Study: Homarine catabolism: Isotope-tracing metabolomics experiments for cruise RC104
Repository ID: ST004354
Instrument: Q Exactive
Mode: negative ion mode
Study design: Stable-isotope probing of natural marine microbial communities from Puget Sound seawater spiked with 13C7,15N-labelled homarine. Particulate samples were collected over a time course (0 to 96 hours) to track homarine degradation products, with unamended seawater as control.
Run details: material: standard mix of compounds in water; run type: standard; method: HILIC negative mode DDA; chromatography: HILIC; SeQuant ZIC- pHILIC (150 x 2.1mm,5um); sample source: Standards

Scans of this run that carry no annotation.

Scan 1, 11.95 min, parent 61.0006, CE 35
60.9919;100

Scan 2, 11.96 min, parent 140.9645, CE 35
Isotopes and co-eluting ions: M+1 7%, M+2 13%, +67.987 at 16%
63.9612;5
74.9926;100

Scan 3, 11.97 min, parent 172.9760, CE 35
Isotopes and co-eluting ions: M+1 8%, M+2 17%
65.0133;3
74.9926;51
76.9688;2
90.9701;22
91.0290;3
119.0240;3
132.0556;4
132.9833;100
133.9841;3
146.0351;4
154.9465;63
154.9582;15
172.9760;83

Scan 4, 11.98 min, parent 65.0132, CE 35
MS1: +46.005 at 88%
63.9613;1
64.0055;2
64.9690;1
65.0133;100

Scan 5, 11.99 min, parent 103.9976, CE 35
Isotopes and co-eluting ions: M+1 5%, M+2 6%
53.6168;12
59.1249;11
60.0079;100
65.8177;10
70.0992;14
76.5583;12
76.8691;13
98.8232;12

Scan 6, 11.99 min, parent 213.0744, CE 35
63.9613;10
64.9691;20
65.9685;2
66.9649;1
92.0494;3
93.0527;3
94.0367;1
136.0428;3
137.0465;1
141.0006;4
142.0043;5
146.0967;1
147.1000;8
148.1124;2
149.1156;11
156.0116;2
157.0153;2
213.0781;100

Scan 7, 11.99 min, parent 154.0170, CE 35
79.9562;19
94.9797;40
136.0065;2
154.0171;100

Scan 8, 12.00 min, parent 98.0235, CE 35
64.0734;3
95.9788;3
98.0235;100

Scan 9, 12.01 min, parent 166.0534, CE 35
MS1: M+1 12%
74.9925;1
79.9561;50
80.9639;4
81.0444;2
82.0398;1
90.0086;1
97.0395;2
122.0317;3
124.0507;2
124.0868;1
150.0084;1
159.8446;1
166.0535;100

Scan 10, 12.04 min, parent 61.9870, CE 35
61.9872;100
61.9951;19

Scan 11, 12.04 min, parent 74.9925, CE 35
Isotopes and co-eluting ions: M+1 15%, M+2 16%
59.9661;1
74.9926;100

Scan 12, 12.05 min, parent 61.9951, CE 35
61.9872;100
61.9952;19

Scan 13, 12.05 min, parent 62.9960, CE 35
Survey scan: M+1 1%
60.9920;1
62.9961;100

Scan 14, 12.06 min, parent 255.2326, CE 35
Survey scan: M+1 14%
74.9926;1
86.9487;1
148.9608;1
172.9761;1
215.9441;1
216.7749;3
241.9231;2
242.9224;1
250.9281;1
255.2329;100

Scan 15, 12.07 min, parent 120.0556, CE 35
57.0380;2
59.9482;2
61.9871;6
65.0132;4
70.0900;3
79.0289;4
79.9560;3
87.0400;3
94.9918;4
120.0556;100

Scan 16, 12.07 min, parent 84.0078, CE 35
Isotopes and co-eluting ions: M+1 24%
62.0196;100
62.0514;100
80.9552;81

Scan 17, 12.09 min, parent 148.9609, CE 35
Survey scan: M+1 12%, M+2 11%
74.9926;61
75.9933;2
90.9323;1
106.0399;1
148.9610;100

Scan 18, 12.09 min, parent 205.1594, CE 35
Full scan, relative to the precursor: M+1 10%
74.9926;1
125.8985;1
148.9610;1
189.1281;1
205.1593;100

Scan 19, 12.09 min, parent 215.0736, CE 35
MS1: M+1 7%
65.9570;11
66.9648;23
74.9925;3
92.0494;3
93.0527;4
132.9834;3
138.0385;2
139.0419;2
142.9964;4
143.9998;7
144.0081;5
147.1000;8
148.9609;28
149.1156;14
158.0075;2
159.0108;2
171.0193;1
174.9405;6
188.9538;3
192.9511;5
192.9719;1
215.0737;100

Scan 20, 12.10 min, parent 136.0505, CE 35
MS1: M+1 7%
61.9871;37
65.9972;26
67.0290;23
73.0193;27
79.9560;87
96.0316;24
109.0394;40
118.0399;49
133.9844;22
136.0505;100

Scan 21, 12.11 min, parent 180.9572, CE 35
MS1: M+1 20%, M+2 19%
74.9926;100
110.0712;13
140.9646;42
158.9753;18
180.9573;4

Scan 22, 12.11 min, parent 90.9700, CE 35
50.0024;3
73.9186;1
74.9895;8
87.0856;1
90.9701;100

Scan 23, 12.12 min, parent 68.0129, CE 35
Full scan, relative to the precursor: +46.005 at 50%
50.0024;35
50.0844;1
50.9123;1
58.1258;1
60.1868;1
65.9973;4
68.0129;100

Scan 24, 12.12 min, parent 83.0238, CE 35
65.0135;1
83.0238;100

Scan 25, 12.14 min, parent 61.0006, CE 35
60.9919;100

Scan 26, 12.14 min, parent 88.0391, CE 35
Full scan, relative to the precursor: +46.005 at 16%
51.7810;2
64.4282;2
64.6742;2
67.4996;2
70.3347;2
70.4026;2
73.7820;2
74.1084;2
76.6517;2
80.2019;2
80.2770;2
85.4043;2
88.0392;100

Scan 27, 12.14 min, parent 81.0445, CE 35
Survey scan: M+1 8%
64.0181;5
65.0133;18
81.0446;100

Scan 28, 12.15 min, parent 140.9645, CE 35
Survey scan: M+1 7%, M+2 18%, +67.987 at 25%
63.9612;6
74.9926;100

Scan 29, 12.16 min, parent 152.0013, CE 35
88.0392;100
152.0013;4

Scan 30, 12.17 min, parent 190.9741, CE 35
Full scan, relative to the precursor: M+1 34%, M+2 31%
74.9925;1
76.9900;1
90.9702;5
106.0399;1
108.0553;1
120.9439;1
129.0033;1
132.9831;2
134.9803;1
150.9585;4
164.9386;12
190.9742;100

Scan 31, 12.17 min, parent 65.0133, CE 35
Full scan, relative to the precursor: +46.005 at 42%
64.0054;2
64.9690;1
65.0133;100

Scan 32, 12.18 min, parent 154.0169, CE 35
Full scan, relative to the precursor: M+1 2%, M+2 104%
79.9561;19
88.0392;1
94.9796;40
136.0063;2
154.0170;100

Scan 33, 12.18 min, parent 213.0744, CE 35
63.9612;10
64.9690;22
65.9684;2
66.9648;1
92.0493;3
93.0527;4
94.0366;1
136.0428;2
137.0462;1
141.0006;4
142.0042;4
146.0967;1
147.0999;8
148.1124;1
149.1155;12
156.0116;2
157.0152;2
213.0780;100

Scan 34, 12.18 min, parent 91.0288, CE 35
50.0025;28
70.9656;5
74.9895;69
75.9611;7
91.0290;100

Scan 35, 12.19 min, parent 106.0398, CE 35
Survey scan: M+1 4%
59.9953;3
64.0181;10
65.0133;13
73.9160;1
73.9230;1
73.9598;1
74.0034;1
87.9241;2
96.1322;1
103.9188;1
106.0399;100

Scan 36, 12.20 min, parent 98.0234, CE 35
61.4154;4
64.5286;3
66.8108;3
67.2594;3
70.0285;3
76.5377;3
85.6800;3
98.0235;100

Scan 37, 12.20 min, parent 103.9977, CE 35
52.8767;12
59.0486;12
60.0079;100
72.7302;14
73.3485;15
73.4304;15
78.7126;14
86.3168;15

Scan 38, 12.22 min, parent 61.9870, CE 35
61.9871;100
61.9951;19

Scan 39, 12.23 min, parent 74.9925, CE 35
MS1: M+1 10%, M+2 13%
74.9926;100

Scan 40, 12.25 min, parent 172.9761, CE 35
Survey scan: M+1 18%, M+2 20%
65.0133;4
67.0289;3
74.9926;52
90.9701;21
91.0288;4
94.9794;2
105.0445;3
106.0398;3
119.0241;3
132.0556;8
132.9833;100
133.9840;4
146.0350;4
146.0716;2
154.9465;63
154.9583;18
172.9761;90

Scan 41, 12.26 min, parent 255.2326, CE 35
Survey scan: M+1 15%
74.9925;1
148.9609;1
159.8170;1
172.9759;2
218.7992;2
222.9597;1
228.9328;1
241.9107;1
241.9236;3
242.9222;1
250.9276;1
255.2328;100

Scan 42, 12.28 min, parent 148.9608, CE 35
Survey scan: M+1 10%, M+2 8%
74.9926;54
75.9933;2
90.9700;1
106.0399;1
148.9609;100

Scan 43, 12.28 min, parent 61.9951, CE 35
61.9871;100
61.9951;20

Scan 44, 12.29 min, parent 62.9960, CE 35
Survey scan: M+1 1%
60.9919;1
62.9961;100

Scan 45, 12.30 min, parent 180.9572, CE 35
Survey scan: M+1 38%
74.9926;100
75.9934;3
110.0712;21
140.9645;43
158.9753;17
180.9573;5

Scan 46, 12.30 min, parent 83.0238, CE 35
68.0004;1
83.0238;100

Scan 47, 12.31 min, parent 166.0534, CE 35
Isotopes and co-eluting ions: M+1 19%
74.9926;1
79.9561;51
80.9639;5
97.0395;1
122.0318;2
124.0506;2
150.0082;1
166.0535;100

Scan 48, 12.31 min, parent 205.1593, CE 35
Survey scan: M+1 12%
74.9926;1
148.9610;1
205.1593;100

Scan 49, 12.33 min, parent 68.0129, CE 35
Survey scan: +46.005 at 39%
50.0024;35
50.5280;1
52.2586;1
55.1540;1
65.9973;2
68.0129;100

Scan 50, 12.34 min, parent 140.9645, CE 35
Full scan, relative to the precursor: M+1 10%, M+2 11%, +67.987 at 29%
63.9612;7
74.9926;100

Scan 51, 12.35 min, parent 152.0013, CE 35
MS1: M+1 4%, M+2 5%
88.0391;100
152.0014;4

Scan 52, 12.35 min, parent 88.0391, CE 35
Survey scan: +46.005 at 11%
56.4261;1
57.2344;2
61.8723;2
70.1174;2
70.1316;2
79.9541;2
88.0392;100

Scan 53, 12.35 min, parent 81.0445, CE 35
64.0181;4
65.0133;17
68.9640;1
78.9578;8
81.0446;100

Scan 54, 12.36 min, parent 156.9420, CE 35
65.0133;5
74.9926;13
79.9799;2
90.9701;100
92.0493;5
93.0527;22
115.0290;5
130.0400;12
133.9840;6
156.9425;5

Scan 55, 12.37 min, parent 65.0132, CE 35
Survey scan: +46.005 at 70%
64.0055;2
64.9691;1
65.0133;100

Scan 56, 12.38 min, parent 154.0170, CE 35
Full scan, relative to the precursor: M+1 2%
79.9561;19
88.0392;1
94.9796;40
136.0062;2
154.0170;100

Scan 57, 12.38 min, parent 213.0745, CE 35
63.9612;9
64.9690;21
65.9684;2
66.9648;1
92.0493;3
93.0527;3
134.0270;1
136.0427;3
137.0463;2
141.0005;4
142.0041;5
146.0966;1
147.0999;7
148.1122;2
149.1155;12
156.0115;1
157.0153;2
213.0780;100

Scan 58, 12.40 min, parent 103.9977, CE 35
53.0136;14
60.0079;100
61.9757;16
97.9735;14

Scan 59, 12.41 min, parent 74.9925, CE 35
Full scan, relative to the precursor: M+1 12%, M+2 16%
59.9660;1
74.9926;100

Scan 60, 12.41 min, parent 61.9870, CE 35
61.9871;100
61.9951;20

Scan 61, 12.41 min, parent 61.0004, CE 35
60.9919;100

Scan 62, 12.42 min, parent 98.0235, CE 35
70.0288;4
98.0236;100

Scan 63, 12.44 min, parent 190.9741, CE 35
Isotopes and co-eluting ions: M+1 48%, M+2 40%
74.9927;1
76.9902;1
90.9701;4
108.0558;1
132.9834;2
134.9808;1
150.9585;4
164.9386;12
190.9742;100
